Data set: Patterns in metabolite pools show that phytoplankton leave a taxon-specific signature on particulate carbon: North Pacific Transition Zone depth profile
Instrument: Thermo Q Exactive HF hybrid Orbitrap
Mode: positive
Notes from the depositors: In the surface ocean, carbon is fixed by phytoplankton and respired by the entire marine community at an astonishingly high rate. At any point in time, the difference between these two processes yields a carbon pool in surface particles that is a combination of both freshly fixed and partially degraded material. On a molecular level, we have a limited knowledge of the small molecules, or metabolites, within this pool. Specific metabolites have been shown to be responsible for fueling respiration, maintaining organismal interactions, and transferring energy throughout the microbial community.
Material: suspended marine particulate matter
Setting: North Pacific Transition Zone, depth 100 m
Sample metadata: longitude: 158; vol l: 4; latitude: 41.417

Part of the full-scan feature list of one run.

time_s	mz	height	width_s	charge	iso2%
644	227.526	3.9e4	15	-	-
644	444.556	2.6e4	4	-	-
644	175.087	2.5e4	6	-	-
645	476.550	3.9e4	10	-	-
646	88.064	1.3e5	26	-	-
646	606.560	1.2e5	27	-	-
646	315.543	5.3e4	35	-	-
646	162.043	5.1e4	11	-	-
646	169.072	4.4e4	8	-	-
646	521.217	2.7e4	8	-	-
647	415.558	6.9e4	26	-	-
647	469.560	5.6e4	15	-	-
647	234.041	4.6e4	47	-	-
647	216.085	4.5e4	29	-	-
647	173.092	4.3e4	9	-	-
647	610.555	3.6e4	12	-	-
647	869.581	3.6e4	13	-	-
648	390.054	1.2e5	30	-	-
648	368.546	9.7e4	27	-	-
648	659.062	8.0e4	20	-	-
648	230.047	7.7e4	52	-	-
648	185.140	5.7e4	5	-	-
648	685.567	3.7e4	21	-	-
648	529.553	3.4e4	11	-	-
648	176.071	3.0e4	5	-	-
648	279.159	2.4e4	7	-	-
649	817.077	1.4e5	38	-	-
649	232.044	1.1e5	51	-	-
649	868.081	6.0e4	16	-	-
649	549.564	5.7e4	18	-	-
649	718.559	5.3e4	16	-	-
649	820.072	4.0e4	33	-	-
649	369.544	3.1e4	20	-	-
649	743.096	3.1e4	16	-	-
649	96.081	3.0e4	7	-	-
649	235.155	2.9e4	7	-	-
649	454.042	2.8e4	16	-	-
649	150.091	2.6e4	6	-	-
649	505.048	1.4e5	32	-	-
649	823.067	1.4e5	42	-	-
